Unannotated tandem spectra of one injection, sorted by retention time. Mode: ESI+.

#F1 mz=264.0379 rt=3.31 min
(167.0136, 15.26);(166.0097, 100.00);(121.0257, 5.12);
(120.0249, 80.62);(99.0356, 6.70)

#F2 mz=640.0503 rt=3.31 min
(525.0385, 20.68);(412.0063, 79.00);(360.0255, 20.59);
(326.0566, 90.19);(315.0003, 61.38);(287.0192, 100.00);
(219.9705, 51.42);(211.0462, 76.03);(191.9876, 67.63);
(183.0644, 38.48)

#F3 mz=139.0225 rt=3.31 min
(139.0235, 100.00);(121.0205, 24.88);(109.0251, 18.53);
(94.0209, 5.33);(93.0037, 5.58)

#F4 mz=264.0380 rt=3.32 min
(252.9903, 10.30);(218.0475, 8.90);(181.9824, 7.51);
(167.0064, 10.99);(166.0099, 93.36);(121.0303, 11.52);
(120.0469, 7.51);(120.0249, 100.00);(120.0036, 9.77);
(107.0049, 9.42)

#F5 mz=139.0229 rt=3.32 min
(139.0226, 100.00);(121.0201, 87.99);(120.9977, 9.69);
(119.9855, 9.30);(111.0397, 8.92);(106.0030, 9.30);
(96.9590, 10.85);(82.0702, 5.43);(82.0240, 8.53);
(80.0143, 4.65)

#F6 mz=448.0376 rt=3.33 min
(419.9995, 9.99);(265.0288, 7.92);(215.9989, 8.08);
(214.9852, 7.29);(206.0224, 10.30);(187.9823, 12.52);
(168.9931, 8.72);(121.0270, 6.58);(120.0254, 100.00);
(86.0567, 12.20)

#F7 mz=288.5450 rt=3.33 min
(251.0338, 33.67);(240.9899, 37.30);(234.0165, 24.35);
(223.0549, 39.89);(217.9900, 25.90);(195.0574, 21.24);
(116.0169, 85.50);(111.0182, 21.24);(110.0196, 100.00);
(86.0463, 22.28)

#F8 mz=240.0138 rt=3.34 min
(240.0156, 6.35);(238.0120, 7.14);(199.0227, 10.31);
(198.0225, 100.00);(177.9945, 5.42);(152.0367, 23.94);
(110.0108, 9.92);(95.9993, 8.20);(84.0063, 6.22);
(83.0010, 5.69)

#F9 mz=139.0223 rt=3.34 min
(139.0229, 100.00);(122.0251, 6.06);(121.0220, 29.10);
(111.0288, 7.57);(110.9852, 7.28);(110.0351, 6.06);
(110.0093, 12.73);(109.0217, 11.21);(99.9003, 7.28);
(96.0354, 5.45)

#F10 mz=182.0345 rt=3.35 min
(182.0344, 100.00);(159.8941, 23.02);(155.0473, 14.65);
(141.8951, 10.24);(137.0507, 17.91);(136.0477, 35.57);
(125.9989, 9.07);(123.0394, 9.30);(113.9083, 12.56);
(94.0192, 18.37)

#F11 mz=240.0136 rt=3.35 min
(238.0124, 12.68);(225.0267, 12.92);(221.0072, 8.37);
(215.0198, 10.28);(199.0280, 14.83);(198.0223, 100.00);
(195.0571, 7.18);(155.9719, 6.46);(152.0353, 18.90);
(86.0583, 6.94)

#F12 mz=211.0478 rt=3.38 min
(211.0474, 100.00);(183.0649, 10.08);(169.0010, 8.46);
(168.0031, 4.23);(167.0018, 3.36);(154.0025, 13.18);
(138.0607, 5.85);(110.0130, 3.98);(98.0142, 9.33);
(86.0557, 15.05)

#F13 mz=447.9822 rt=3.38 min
(447.9808, 100.00);(419.9969, 63.53);(401.9959, 35.30);
(215.9999, 35.62);(214.9796, 24.63);(170.0186, 24.04);
(169.0000, 58.15);(168.0065, 26.42);(145.9935, 20.47);
(130.0050, 46.88)

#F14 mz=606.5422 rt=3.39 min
(594.0521, 10.72);(583.0607, 11.08);(365.0527, 25.44);
(344.0241, 38.13);(337.0724, 18.63);(245.0179, 9.57);
(231.0110, 11.96);(230.0092, 100.00);(136.0126, 43.87);
(86.0560, 12.70)

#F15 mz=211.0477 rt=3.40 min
(211.0489, 100.00);(192.9806, 4.97);(183.0637, 5.07);
(155.0090, 3.14);(154.0009, 10.04);(143.9293, 3.45);
(138.0642, 3.96);(109.0292, 3.55);(98.0161, 5.48);
(86.0565, 14.81)

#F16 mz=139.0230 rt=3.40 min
(139.0230, 100.00);(121.0198, 21.48);(110.0320, 6.45);
(109.0271, 10.50);(108.0175, 5.73);(96.0254, 7.40);
(79.9762, 6.68)

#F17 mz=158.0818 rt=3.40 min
(158.0820, 100.00);(150.8996, 3.84);(131.9173, 12.15);
(117.9043, 4.26);(116.9072, 3.41);(115.9021, 3.84);
(102.0434, 13.85)

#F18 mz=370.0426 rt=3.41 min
(301.9949, 18.36);(300.9937, 71.63);(274.0139, 12.82);
(273.0105, 100.00);(229.0509, 73.83);(211.0472, 12.72);
(205.9624, 36.96);(183.0648, 17.69);(177.9798, 53.66);
(86.0596, 8.39)

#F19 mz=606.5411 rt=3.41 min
(365.0483, 16.82);(344.0266, 18.21);(337.0687, 17.52);
(231.0105, 12.52);(230.0082, 100.00);(217.0339, 16.00);
(183.0665, 22.05);(155.0100, 14.97);(154.0514, 11.72);
(136.0124, 50.68)

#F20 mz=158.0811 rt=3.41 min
(158.0823, 100.00);(139.9066, 7.46);(130.0047, 7.84);
(128.0044, 4.48);(124.8948, 5.22);(121.8978, 11.19);
(102.0461, 10.45);(87.0597, 9.70);(87.0222, 5.97)

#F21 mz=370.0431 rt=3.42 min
(301.9959, 12.89);(300.9935, 100.00);(274.0151, 16.70);
(273.0108, 98.73);(230.0526, 14.75);(229.0511, 85.21);
(205.9623, 43.53);(183.0665, 19.18);(177.9797, 51.95);
(86.0564, 21.74)

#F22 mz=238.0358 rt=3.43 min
(238.0374, 84.81);(231.9312, 10.74);(196.9894, 10.00);
(179.0496, 9.26);(179.0260, 9.26);(178.0423, 100.00);
(154.0497, 12.96);(148.0103, 9.63);(136.0478, 21.85);
(128.9141, 9.26)

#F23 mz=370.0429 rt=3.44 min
(301.9933, 15.09);(300.9920, 71.53);(274.0158, 20.12);
(273.0117, 100.00);(229.0514, 57.86);(211.0500, 14.59);
(205.9618, 26.56);(183.0664, 20.02);(177.9808, 37.94);
(86.0581, 14.89)

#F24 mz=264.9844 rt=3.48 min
(264.9874, 100.00);(247.8844, 7.54);(243.0059, 6.96);
(241.9890, 10.72);(225.9265, 6.96);(210.0164, 11.60);
(175.9924, 11.60);(165.9992, 6.67);(157.0564, 9.28);
(150.0638, 8.98)

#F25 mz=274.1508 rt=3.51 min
(274.1504, 100.00);(256.1526, 2.32);(230.1492, 1.88);
(229.0334, 3.32);(228.0365, 9.19);(149.9903, 16.38);
(127.0539, 4.37);(125.9980, 1.88);(104.0052, 11.07);
(88.0360, 5.15)

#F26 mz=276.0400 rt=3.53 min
(274.1518, 100.00);(231.8845, 12.71);(229.8888, 10.03);
(229.0352, 18.05);(228.0514, 19.07);(171.9953, 9.70);
(171.0308, 10.37);(149.9924, 47.17);(132.9711, 24.41);
(108.8635, 10.03)

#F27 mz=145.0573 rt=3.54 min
(145.0582, 100.00);(103.0291, 37.08);(101.0146, 16.54);
(98.9992, 16.54);(97.9461, 9.52);(89.0192, 86.47);
(87.0052, 9.52);(85.0321, 9.02);(84.9230, 20.80);
(75.0093, 12.78)

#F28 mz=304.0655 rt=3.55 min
(304.0669, 100.00);(261.0387, 4.91);(234.0581, 6.85);
(208.0486, 4.78);(204.9917, 11.24);(175.9992, 7.23);
(148.0162, 4.78);(147.9894, 7.50);(147.9645, 5.81);
(131.0039, 5.81)

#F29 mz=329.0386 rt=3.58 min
(329.0401, 79.25);(295.0859, 5.29);(209.0027, 7.34);
(208.0053, 66.85);(167.8848, 4.21);(148.0094, 100.00);
(147.9775, 5.08);(86.0586, 5.18)

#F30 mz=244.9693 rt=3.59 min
(244.9697, 100.00);(226.9926, 8.59);(217.0379, 9.22);
(203.1705, 7.76);(201.0495, 7.34);(186.0089, 7.13);
(137.0156, 9.85);(124.0275, 13.62);(120.0270, 12.57);
(118.0326, 14.26)

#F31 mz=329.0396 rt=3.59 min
(329.0396, 58.54);(327.0149, 7.11);(271.9768, 4.34);
(214.0655, 6.38);(209.0075, 9.16);(208.0046, 59.52);
(185.0813, 4.70);(148.0097, 100.00);(93.9860, 6.38);
(85.0051, 4.22)

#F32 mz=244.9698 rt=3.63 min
(244.9698, 100.00);(237.9264, 2.89);(228.9789, 2.39);
(215.0049, 2.31);(206.9144, 3.30);(195.9910, 2.73);
(188.0263, 2.39);(154.0057, 3.96);(147.0524, 2.39);
(120.0297, 3.55)

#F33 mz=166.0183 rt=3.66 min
(161.9318, 23.62);(158.9276, 19.44);(143.8115, 22.23);
(134.0252, 18.06);(125.9289, 33.34);(124.0331, 100.00);
(121.0322, 18.75);(120.0243, 32.65);(112.0187, 23.62);
(84.9224, 81.98)

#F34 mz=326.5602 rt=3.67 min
(267.9707, 16.98);(245.0340, 33.01);(244.0205, 100.00);
(227.0011, 35.84);(213.0688, 34.42);(185.0869, 18.87);
(169.0535, 33.01);(147.0098, 24.06);(113.0106, 18.40);
(86.0594, 23.11)

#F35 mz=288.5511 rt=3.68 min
(251.0374, 70.80);(242.0441, 20.98);(223.0605, 44.04);
(214.0475, 14.40);(181.9915, 14.82);(178.0589, 18.93);
(142.0598, 15.22);(116.0183, 100.00);(110.0223, 72.85);
(86.0572, 22.22)

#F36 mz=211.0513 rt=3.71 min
(211.0525, 100.00);(183.0687, 4.63);(154.0065, 14.65);
(150.0490, 4.50);(138.0650, 11.31);(126.0098, 3.60);
(114.0479, 9.90);(98.0162, 11.69);(86.0561, 7.32);
(83.0217, 3.86)

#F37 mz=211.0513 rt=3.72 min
(211.0514, 100.00);(194.0455, 3.83);(183.0670, 13.62);
(168.0058, 7.32);(156.0088, 3.72);(155.0382, 3.94);
(154.0026, 5.29);(114.0427, 18.81);(98.0156, 9.91);
(86.0587, 20.72)

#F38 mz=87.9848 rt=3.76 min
(85.9703, 100.00);(80.9560, 18.75);(77.9632, 64.61)

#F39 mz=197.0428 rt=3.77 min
(197.0431, 100.00);(179.9973, 2.54);(172.9736, 2.61);
(169.0626, 11.50);(164.0071, 2.76);(154.0079, 4.63);
(133.9127, 3.59);(128.0130, 2.09);(124.0573, 2.69);
(98.0140, 3.51)

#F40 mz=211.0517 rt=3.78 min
(211.0507, 100.00);(184.0743, 5.32);(183.0585, 4.74);
(155.0782, 5.75);(155.0068, 5.17);(154.0053, 19.69);
(153.0026, 5.32);(145.9915, 4.74);(114.0388, 5.32);
(86.0586, 26.29)

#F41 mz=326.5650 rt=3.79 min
(310.0836, 15.67);(244.0219, 39.60);(197.0437, 12.82);
(174.9197, 19.37);(169.0615, 37.60);(164.0369, 18.80);
(159.9753, 14.82);(116.9405, 12.82);(98.9419, 100.00);
(86.0546, 12.54)

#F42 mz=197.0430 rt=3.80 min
(197.0445, 100.00);(185.9740, 5.45);(183.0009, 5.76);
(174.8943, 8.79);(169.0542, 9.24);(155.0118, 7.88);
(154.0065, 11.82);(152.9939, 4.85);(124.0558, 7.73);
(98.0164, 6.21)

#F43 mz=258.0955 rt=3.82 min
(237.1106, 4.16);(133.0473, 13.46);(132.0430, 100.00);
(127.0587, 17.75);(86.0588, 63.92)

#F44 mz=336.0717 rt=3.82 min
(330.9691, 5.91);(182.0009, 100.00);(165.9857, 6.71);
(164.9836, 26.86);(146.9779, 8.65);(136.0165, 76.12);
(122.9896, 16.49);(119.0009, 8.31);(91.0152, 4.10)

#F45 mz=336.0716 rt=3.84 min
(229.0597, 11.13);(182.0018, 100.00);(164.9847, 70.26);
(146.9776, 10.36);(137.0180, 12.48);(136.0163, 95.21);
(122.9921, 13.62);(118.9996, 10.56);(116.0222, 7.10);
(91.0128, 9.02)

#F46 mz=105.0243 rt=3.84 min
(105.0239, 100.00);(103.0104, 10.82);(79.0208, 13.24);
(77.0082, 4.01);(74.9385, 2.07)

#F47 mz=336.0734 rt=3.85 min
(251.0052, 19.81);(189.0307, 15.21);(182.0015, 100.00);
(164.9874, 61.28);(156.0880, 17.05);(140.0073, 21.20);
(136.0175, 54.83);(114.8950, 16.59);(106.9911, 18.90);
(84.0435, 21.66)

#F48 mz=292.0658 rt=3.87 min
(166.0144, 77.49);(127.0572, 11.37);(121.0315, 7.83);
(120.0283, 100.00);(109.0544, 4.58)

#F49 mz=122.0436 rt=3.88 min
(122.0443, 32.98);(106.0268, 5.24);(105.0242, 100.00);
(79.0187, 9.49)

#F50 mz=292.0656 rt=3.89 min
(167.0180, 15.28);(166.0143, 100.00);(165.9724, 4.71);
(148.9936, 4.82);(130.9954, 5.03);(127.0577, 13.40);
(127.0355, 4.50);(121.0346, 6.28);(120.0280, 99.27)

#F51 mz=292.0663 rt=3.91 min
(287.0128, 8.84);(264.3251, 8.84);(245.0035, 12.93);
(220.8736, 8.16);(185.9652, 7.82);(167.0175, 17.00);
(166.0151, 85.69);(129.0567, 8.50);(120.0282, 100.00);
(116.0196, 8.84)

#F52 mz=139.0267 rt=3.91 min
(139.0270, 100.00);(121.0290, 12.15);(119.9968, 9.72);
(111.0361, 9.38);(109.0287, 18.75);(108.0261, 8.33);
(99.9354, 4.86)

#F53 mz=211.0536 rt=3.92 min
(211.0540, 100.00);(199.9293, 2.50);(194.0326, 4.75);
(154.0036, 6.60);(153.0505, 2.50);(129.8770, 2.90);
(110.0280, 2.74);(99.0203, 4.27);(98.0157, 8.53);
(86.0603, 15.22)

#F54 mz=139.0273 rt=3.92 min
(139.0282, 100.00);(128.8956, 12.70);(123.9998, 10.00);
(121.0170, 13.07);(110.0285, 13.84);(109.0316, 12.70);
(80.9109, 9.23)

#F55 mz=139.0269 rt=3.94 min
(139.0273, 100.00);(121.0231, 17.82);(110.0334, 6.08);
(109.0349, 4.61);(97.9747, 5.24);(93.0196, 3.78)

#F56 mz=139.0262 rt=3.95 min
(139.0276, 100.00);(122.0326, 6.16);(121.0241, 22.99);
(117.9932, 9.48);(110.0204, 6.63);(109.0329, 11.85);
(101.9372, 6.16);(96.9874, 6.63);(83.0137, 7.35);
(81.0379, 6.63)

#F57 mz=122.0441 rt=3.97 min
(122.0445, 18.29);(106.0289, 10.48);(105.0247, 100.00);
(79.0190, 4.13)

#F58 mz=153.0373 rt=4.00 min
(153.0360, 100.00);(136.0267, 15.04);(135.0340, 23.45);
(128.8646, 11.94);(126.9574, 14.16);(123.0399, 23.45);
(123.0255, 11.51);(122.0285, 15.49);(110.0202, 20.35);
(97.9770, 11.94)

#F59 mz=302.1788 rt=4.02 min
(302.1803, 100.00);(288.3149, 6.26);(285.1724, 4.97);
(284.1631, 13.07);(271.0403, 4.42);(261.0063, 7.55);
(245.9834, 7.55);(226.8723, 4.79);(176.9351, 4.97);
(120.0288, 4.79)

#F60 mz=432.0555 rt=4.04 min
(415.0044, 5.77);(299.9868, 8.22);(281.0190, 4.52);
(147.0031, 8.36);(135.0244, 42.99);(129.0015, 4.74);
(120.0398, 7.55);(119.0348, 100.00);(117.0199, 4.59);
(107.0391, 18.73)

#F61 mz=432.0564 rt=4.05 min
(415.0382, 14.36);(366.9961, 5.59);(281.0194, 11.69);
(147.0016, 5.34);(136.0287, 10.80);(135.0225, 37.74);
(129.0020, 10.93);(120.0385, 9.78);(119.0345, 100.00);
(107.0416, 18.18)

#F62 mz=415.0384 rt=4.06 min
(135.0246, 14.04);(120.0379, 12.06);(119.0353, 100.00)

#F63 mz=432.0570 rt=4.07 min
(415.0340, 12.13);(378.2254, 9.16);(345.0512, 9.70);
(320.8708, 9.44);(201.9745, 7.01);(191.9780, 7.28);
(142.9931, 7.55);(135.0247, 80.32);(120.0262, 12.94);
(119.0346, 100.00)

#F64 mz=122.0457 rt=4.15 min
(122.0464, 23.23);(106.0288, 5.04);(105.0262, 100.00);
(105.0024, 5.89)

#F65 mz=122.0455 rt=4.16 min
(122.0443, 29.96);(105.0257, 100.00)

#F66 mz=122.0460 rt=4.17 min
(122.0461, 24.43);(106.0312, 6.72);(105.0263, 100.00)

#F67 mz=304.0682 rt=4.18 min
(302.1765, 8.50);(272.0114, 12.42);(256.0873, 17.86);
(155.0785, 21.57);(154.0136, 7.62);(149.9960, 100.00);
(132.9754, 32.25);(104.0111, 75.59);(85.0663, 8.06);
(81.0353, 11.77)

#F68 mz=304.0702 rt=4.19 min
(302.1761, 4.71);(256.0865, 20.42);(180.1011, 6.38);
(155.0777, 7.49);(150.9988, 11.55);(149.9965, 100.00);
(132.9772, 17.65);(104.0102, 29.96)

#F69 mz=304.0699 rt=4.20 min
(256.0818, 8.42);(210.0963, 4.21);(155.0788, 4.11);
(151.0018, 6.52);(149.9968, 100.00);(132.9784, 11.24);
(104.0106, 28.08);(102.0100, 5.42)

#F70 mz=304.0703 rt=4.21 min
(272.9821, 15.91);(256.0863, 16.28);(256.0586, 24.24);
(155.0815, 32.96);(150.9980, 12.50);(149.9958, 100.00);
(132.9838, 15.15);(120.0305, 13.64);(104.0091, 51.12);
(85.0664, 19.70)

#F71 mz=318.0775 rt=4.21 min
(315.0401, 8.69);(287.2976, 8.39);(274.7969, 8.39);
(267.7764, 10.18);(167.0696, 8.39);(166.0191, 100.00);
(159.0497, 9.58);(121.0348, 9.88);(120.0304, 36.82);
(120.0079, 13.17)

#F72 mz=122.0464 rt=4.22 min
(122.0454, 25.44);(106.0304, 10.29);(105.0269, 100.00)

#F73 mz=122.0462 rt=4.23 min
(122.0454, 22.64);(105.0263, 100.00);(79.0220, 4.14)

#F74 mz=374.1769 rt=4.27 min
(374.1768, 74.66);(256.1329, 15.31);(255.1302, 100.00)

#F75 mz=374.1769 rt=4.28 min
(374.1764, 90.33);(256.1348, 8.69);(255.1298, 100.00)

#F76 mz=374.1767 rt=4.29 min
(374.1768, 100.00);(352.0254, 6.22);(330.0060, 4.32);
(298.9841, 4.32);(256.1332, 29.96);(255.1298, 79.20);
(253.3046, 3.81);(229.0176, 3.93);(109.0628, 4.57);
(76.0197, 4.06)

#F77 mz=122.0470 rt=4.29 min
(122.0472, 41.94);(105.0272, 100.00)

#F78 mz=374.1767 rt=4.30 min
(374.1787, 72.12);(345.0203, 5.71);(342.4133, 5.89);
(256.1328, 11.07);(255.1283, 100.00);(178.9263, 5.36);
(176.9200, 5.36);(152.9263, 5.89);(117.9494, 5.89);
(116.0233, 6.25)

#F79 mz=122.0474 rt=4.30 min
(122.0483, 22.97);(106.0290, 10.72);(105.0270, 100.00)

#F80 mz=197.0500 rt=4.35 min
(197.0516, 100.00);(186.0204, 6.41);(181.9293, 10.10);
(173.0628, 5.63);(170.0712, 5.63);(169.0640, 8.74);
(155.0673, 6.99);(154.0087, 17.68);(125.0056, 7.18);
(91.0228, 5.83)

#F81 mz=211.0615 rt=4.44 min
(211.0624, 100.00);(189.8780, 2.96);(183.0784, 17.44);
(156.0237, 3.67);(138.0751, 7.45);(138.0587, 4.59);
(127.0340, 3.57);(114.0455, 11.22);(98.0201, 5.82);
(86.0623, 15.52)

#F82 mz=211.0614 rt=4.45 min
(211.0615, 100.00);(193.0377, 4.19);(184.0738, 3.23);
(183.0796, 4.54);(155.0905, 3.84);(154.0107, 5.33);
(126.0292, 4.71);(114.0486, 3.58);(98.0217, 5.33);
(86.0620, 13.62)

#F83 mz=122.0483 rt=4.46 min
(122.0493, 20.67);(105.0281, 100.00);(79.0235, 4.74)

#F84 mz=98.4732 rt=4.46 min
(96.9719, 21.85);(95.9712, 100.00);(94.9747, 15.19);
(93.9681, 11.48);(86.9686, 44.43)

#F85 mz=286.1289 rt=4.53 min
(284.0345, 11.89);(251.0549, 14.33);(250.0216, 10.06);
(133.0499, 15.86);(132.0518, 75.59);(132.0202, 19.20);
(116.0239, 27.12);(110.0285, 14.03);(86.0631, 100.00);
(85.9243, 10.06)

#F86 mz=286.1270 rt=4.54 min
(286.1300, 5.03);(240.1403, 5.77);(156.0805, 6.36);
(155.0862, 14.50);(133.0547, 11.10);(132.0495, 100.00);
(116.0298, 7.10);(110.0263, 6.66);(86.0620, 69.09);
(85.0698, 8.87)

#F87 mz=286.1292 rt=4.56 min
(193.1262, 10.58);(166.8512, 7.68);(155.0810, 7.34);
(132.0517, 100.00);(110.0313, 12.12);(95.0481, 9.73);
(87.0620, 6.48);(86.0641, 87.89);(85.0686, 8.02);
(81.0379, 7.34)

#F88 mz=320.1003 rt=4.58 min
(254.0161, 4.56);(252.0234, 5.89);(167.0262, 17.68);
(166.0232, 98.97);(155.0805, 9.60);(149.0036, 4.37);
(137.0812, 4.94);(121.0398, 7.03);(120.0347, 100.00);
(103.0136, 4.28)

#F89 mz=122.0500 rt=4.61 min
(122.0491, 14.47);(106.0321, 9.34);(105.0295, 100.00)

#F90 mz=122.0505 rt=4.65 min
(122.0500, 18.41);(106.0320, 4.89);(105.0300, 100.00)

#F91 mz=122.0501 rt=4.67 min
(122.0513, 23.49);(106.0312, 6.31);(105.0303, 100.00)

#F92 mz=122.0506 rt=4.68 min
(122.0528, 22.35);(106.0329, 9.91);(105.0309, 100.00)

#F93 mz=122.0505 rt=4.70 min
(122.0512, 23.45);(105.0302, 100.00);(79.0244, 6.73)

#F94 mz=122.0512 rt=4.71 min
(122.0498, 28.74);(105.0303, 100.00);(79.0230, 5.62)

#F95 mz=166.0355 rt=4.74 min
(166.0362, 100.00);(161.9417, 10.77);(148.9705, 12.30);
(139.0750, 12.30);(125.9389, 11.54);(125.0374, 38.84);
(124.0402, 76.17);(120.0335, 23.84);(84.9259, 21.53);
(82.0184, 17.69)

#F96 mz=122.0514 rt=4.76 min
(122.0515, 21.33);(105.0309, 100.00)

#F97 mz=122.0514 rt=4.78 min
(122.0516, 12.34);(106.0351, 4.35);(105.0314, 100.00)

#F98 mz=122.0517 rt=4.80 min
(122.0517, 25.95);(106.0315, 5.79);(105.0311, 100.00)

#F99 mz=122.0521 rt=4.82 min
(122.0527, 23.83);(105.0308, 100.00);(103.0160, 5.57)

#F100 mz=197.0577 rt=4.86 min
(197.0567, 100.00);(190.9252, 3.38);(182.0430, 4.05);
(173.0146, 9.19);(169.0705, 6.62);(154.0177, 3.38);
(136.8792, 3.51);(136.0542, 3.11);(98.0222, 10.68);
(86.0614, 3.78)

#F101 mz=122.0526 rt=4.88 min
(122.0529, 18.29);(105.0321, 100.00);(79.0258, 10.31)

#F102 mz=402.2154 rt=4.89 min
(402.2147, 94.34);(284.1644, 14.38);(283.1625, 100.00)

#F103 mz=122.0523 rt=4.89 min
(122.0542, 25.88);(106.0320, 12.30);(105.0318, 100.00)

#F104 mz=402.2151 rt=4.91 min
(402.2143, 84.77);(284.1656, 19.08);(283.1617, 100.00);
(283.1249, 4.18)

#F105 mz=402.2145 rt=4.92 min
(402.2169, 90.28);(285.1656, 4.26);(284.1687, 13.99);
(283.1625, 100.00);(132.9112, 4.38);(120.0426, 4.02);
(95.0519, 6.81)

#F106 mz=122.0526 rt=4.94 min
(122.0519, 29.30);(105.0326, 100.00)

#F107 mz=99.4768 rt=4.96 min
(97.9722, 39.67);(97.0710, 19.01);(96.9949, 25.61);
(96.9749, 83.45);(95.9769, 35.55);(92.9698, 27.27);
(87.9971, 25.61);(87.9729, 100.00)

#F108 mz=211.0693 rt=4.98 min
(211.0681, 100.00);(183.0853, 15.32);(169.0152, 4.59);
(149.0763, 3.83);(132.9291, 4.59);(114.0470, 9.80);
(98.0237, 9.80);(96.0401, 4.14);(87.0678, 5.36);
(86.0650, 15.16)

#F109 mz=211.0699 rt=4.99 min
(211.0694, 100.00);(183.0836, 12.35);(168.0618, 3.65);
(168.0157, 4.12);(154.0212, 8.47);(138.0748, 3.18);
(114.0483, 10.47);(110.0232, 4.47);(86.0674, 14.47);
(86.0488, 3.06)

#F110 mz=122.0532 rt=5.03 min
(122.0534, 20.90);(106.0360, 4.88);(105.0330, 100.00);
(79.0255, 4.68)

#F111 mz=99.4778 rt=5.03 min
(97.9757, 7.82);(96.9758, 100.00);(89.9174, 8.14);
(87.9733, 15.64)

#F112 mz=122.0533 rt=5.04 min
(122.0515, 16.66);(105.0322, 100.00);(105.0103, 5.80)

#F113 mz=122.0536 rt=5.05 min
(122.0535, 18.33);(106.0355, 5.03);(105.0330, 100.00);
(79.0279, 7.65)

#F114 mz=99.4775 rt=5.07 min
(97.9758, 19.56);(96.9762, 100.00);(95.9772, 26.20);
(92.9693, 10.70);(88.9736, 20.67);(87.9741, 32.47);
(86.9724, 18.08);(79.9698, 10.70)

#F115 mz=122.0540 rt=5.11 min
(122.0538, 26.83);(107.9834, 4.96);(106.0363, 11.45);
(105.0334, 100.00)

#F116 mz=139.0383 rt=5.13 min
(139.0377, 100.00);(133.9661, 13.24);(130.9075, 8.97);
(127.0024, 15.38);(121.0378, 8.54);(116.9942, 15.81);
(110.0386, 9.83);(109.0431, 16.66);(98.9389, 11.11);
(80.9209, 8.97)

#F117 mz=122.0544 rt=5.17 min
(122.0548, 16.91);(105.0346, 100.00)

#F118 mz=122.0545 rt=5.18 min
(122.0533, 21.85);(106.0359, 5.10);(105.0342, 100.00);
(103.0172, 4.21)

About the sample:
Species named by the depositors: Escherichia coli
Instrument: maXis 4G
Extract: solid-phase extraction, methanol eluate
Medium: tryptic soy broth
Material: culture supernatant
Project: AMG Bloom Attack
Tags: bacteria, cultures, bloom
